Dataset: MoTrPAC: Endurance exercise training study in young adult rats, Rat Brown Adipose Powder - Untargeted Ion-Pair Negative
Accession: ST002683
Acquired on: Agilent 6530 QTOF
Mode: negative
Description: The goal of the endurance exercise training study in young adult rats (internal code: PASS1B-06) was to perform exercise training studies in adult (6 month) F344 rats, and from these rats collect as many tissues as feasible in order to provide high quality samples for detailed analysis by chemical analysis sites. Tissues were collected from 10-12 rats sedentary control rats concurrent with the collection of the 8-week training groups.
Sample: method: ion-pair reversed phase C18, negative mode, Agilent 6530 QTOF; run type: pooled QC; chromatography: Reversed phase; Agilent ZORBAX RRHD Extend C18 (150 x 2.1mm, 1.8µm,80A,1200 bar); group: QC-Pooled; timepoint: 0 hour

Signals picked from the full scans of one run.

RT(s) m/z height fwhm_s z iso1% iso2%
440 319.955 2.5e3 21 - - -
441 219.978 7.4e3 15 - - -
441 425.974 3.8e3 13 - - -
441 1023.099 3.2e3 8 - - -
441 491.999 2.9e3 6 - - -
442 385.041 8.7e3 5 - - -
442 222.952 3.6e3 6 - - -
442 968.148 3.3e3 5 - - -
442 519.987 3.0e3 8 - - -
442 511.011 3.0e3 8 - - -
442 765.050 2.6e3 5 - - -
442 494.056 2.5e3 9 - - -
442 385.109 2.4e3 5 - - -
443 667.078 9.0e3 6 1 29 -
443 420.017 8.1e3 8 - - -
443 502.016 7.5e3 8 - - -
443 429.007 5.1e3 8 - - -
443 582.074 5.1e3 7 1 22 -
443 480.034 5.1e3 7 - - -
443 437.985 3.2e3 12 - - -
443 483.003 3.0e3 5 - - -
443 990.127 2.7e3 5 - - -
443 604.055 2.4e3 8 - - -
444 344.025 9.8e3 9 - - -
444 143.992 7.5e3 15 - - -
444 508.032 5.3e3 9 1 20 -
444 442.003 4.4e3 7 - - -
444 676.119 4.2e3 5 1 24 -
444 523.996 3.6e3 10 - - -
444 689.061 2.8e3 6 - - -
444 422.037 2.5e3 5 - - -
444 584.016 2.4e3 8 - - -
444 461.965 2.4e3 7 - - -
444 200.956 2.3e3 25 - - -
444 519.935 2.3e3 12 - - -
445 440.086 8.9e3 6 1 23 -
445 358.948 5.6e3 37 - - -
445 598.959 3.7e3 33 - - -
445 258.991 3.1e3 27 - - -
445 380.003 2.6e3 9 - - -
445 590.032 2.5e3 10 - - -
445 475.977 2.5e3 11 - - -
445 438.987 2.4e3 17 - - -
446 416.982 5.2e3 34 - - -
446 341.023 5.2e3 10 - - -
446 540.970 3.0e3 27 - - -
446 562.987 2.5e3 17 - - -
446 538.998 2.3e3 15 - - -
447 387.027 9.0e3 9 - - -
447 404.087 7.8e3 4 - - -
447 498.984 7.7e3 27 - - -
447 722.101 6.1e3 7 1 37 -
447 440.967 4.9e3 31 - - -
447 522.969 4.6e3 31 - - -
447 469.029 4.5e3 27 - - -
447 464.987 3.5e3 12 - - -
447 518.955 3.0e3 14 - - -
447 628.988 2.2e3 14 - - -
448 463.012 1.1e4 29 1 26 -
448 480.985 7.6e3 13 - - -
448 434.952 4.6e3 27 1 29 39
448 119.947 4.3e3 25 - - -
448 334.977 3.6e3 9 - - -
448 556.970 3.5e3 13 - - -
448 318.977 3.5e3 18 - - -
448 472.147 3.0e3 23 - - -
449 210.045 6.2e3 5 - - -
449 580.988 4.8e3 16 - - -
449 546.988 2.5e3 26 - - -
449 662.988 2.5e3 13 - - -
450 474.969 4.2e3 34 - - -
450 218.007 3.3e3 37 - - -
450 442.974 2.4e3 9 - - -
451 132.924 9.3e3 29 - - -
451 335.104 4.2e3 6 - - -
451 218.982 2.5e3 9 - - -
451 467.020 2.5e3 6 - - -
452 331.071 4.0e3 4 - - -
452 484.975 2.9e3 12 - - -
452 493.961 2.6e3 12 - - -
452 425.033 2.5e3 33 - - -
453 502.995 5.7e3 6 - - -
453 236.948 5.7e3 8 - - -
453 355.042 4.8e3 7 - - -
453 350.109 4.5e3 6 - - -
453 368.930 3.2e3 10 - - -
453 584.997 3.0e3 8 - - -
453 211.002 2.9e3 7 - - -
453 552.062 2.9e3 8 - - -
453 302.988 2.6e3 12 - - -
453 606.982 2.5e3 7 - - -
453 711.030 2.3e3 6 - - -
453 432.922 2.3e3 10 - - -
453 401.023 2.3e3 5 - - -
454 709.129 9.8e3 6 1 31 -
454 408.985 9.8e3 8 - - -
454 415.001 9.6e3 9 1 16 -
454 393.018 9.6e3 8 - - -
454 497.003 7.6e3 11 1 22 -
454 276.942 6.4e3 23 - - -
454 572.990 5.8e3 11 - - -
454 328.938 5.7e3 7 - - -
454 579.000 4.8e3 8 - - -
454 348.969 4.2e3 8 - - -
454 654.993 3.5e3 11 - - -
454 330.953 3.4e3 7 - - -
454 430.973 3.2e3 8 - - -
454 600.970 3.0e3 4 - - -
454 242.965 2.9e3 9 - - -
454 466.183 2.8e3 9 - - -
454 565.991 2.7e3 6 - - -
454 682.965 2.4e3 14 - - -
454 489.040 2.4e3 9 - - -
454 575.966 2.3e3 10 - - -
454 453.008 2.2e3 8 - - -
455 313.990 1.1e4 8 1 16 -
455 490.987 8.9e3 10 - - -
455 332.997 5.9e3 10 - - -
455 254.966 5.1e3 8 - - -
455 282.959 4.6e3 21 - - -
455 382.946 3.1e3 10 - - -
455 395.992 2.8e3 12 - - -
455 882.162 2.5e3 6 - - -
455 417.976 2.4e3 10 - - -
456 318.973 3.8e3 17 - - -
456 429.119 3.4e3 4 - - -
457 390.144 4.3e3 24 - - -
457 99.926 3.5e3 35 - - -
457 511.018 3.3e3 14 - - -
457 743.110 2.5e3 10 - - -
457 411.959 2.3e3 11 - - -
457 394.024 2.3e3 7 - - -
458 556.971 3.7e3 11 - - -
458 499.985 2.7e3 21 - - -
459 347.012 4.0e3 15 - - -
459 622.974 3.1e3 27 - - -
459 476.964 2.8e3 33 - - -
460 398.982 1.0e4 35 - - -
460 480.986 7.4e3 12 - - -
460 176.989 4.2e3 33 - - -
460 100.934 4.0e3 28 - - -
460 299.159 2.5e3 26 - - -
460 392.140 2.5e3 21 - - -
460 720.107 2.3e3 12 - - -
461 387.025 8.1e3 17 - - -
461 296.185 6.6e3 24 - - -
461 115.921 4.6e3 31 - - -
461 456.995 4.1e3 36 - - -
461 580.986 4.0e3 16 - - -
461 445.010 3.1e3 12 - - -
461 103.041 2.9e3 19 - - -
461 538.998 2.8e3 16 - - -
461 300.010 2.3e3 17 - - -
462 340.996 1.1e4 32 - - -
462 372.171 5.8e3 15 1 22 -
462 516.956 5.2e3 26 - - -
462 400.982 4.8e3 27 - - -
462 394.029 4.3e3 10 - - -
462 378.188 3.7e3 14 - - -
462 284.045 3.4e3 4 - - -
462 318.979 2.7e3 13 - - -
462 518.951 2.4e3 11 - - -
463 306.050 7.5e3 7 - - -
463 482.994 5.6e3 7 - - -
463 223.020 3.8e3 28 - - -
463 358.954 3.6e3 7 - - -
463 562.982 2.7e3 16 - - -
463 511.226 2.5e3 7 - - -
463 604.968 2.3e3 17 - - -
463 215.922 2.3e3 28 - - -
463 442.973 2.3e3 9 - - -
463 388.049 2.2e3 4 - - -
464 407.019 7.2e3 9 1 22 -
464 372.047 6.6e3 15 - - -
464 335.104 6.5e3 6 - - -
464 587.004 4.8e3 28 - - -
464 489.023 4.7e3 6 - - -
464 409.994 3.7e3 7 - - -
464 357.085 2.9e3 6 - - -
464 731.109 2.8e3 6 - - -
464 277.181 2.3e3 59 - - -
465 454.174 4.1e3 24 - - -
465 382.013 3.6e3 15 - - -
465 545.014 3.0e3 16 - - -
465 382.985 2.8e3 14 - - -
465 638.971 2.2e3 14 - - -
466 366.027 8.3e3 14 1 19 -
466 388.015 4.1e3 14 - - -
466 343.969 3.3e3 14 - - -
466 383.984 3.2e3 36 - - -
466 429.012 2.9e3 14 - - -
466 390.001 2.9e3 15 - - -
466 520.991 2.8e3 12 - - -
466 628.993 2.5e3 11 - - -
466 356.993 2.3e3 11 - - -
467 341.023 7.6e3 13 - - -
467 363.008 5.5e3 7 - - -
467 438.993 3.9e3 16 - - -
467 237.952 3.3e3 18 - - -
467 507.976 3.1e3 18 - - -
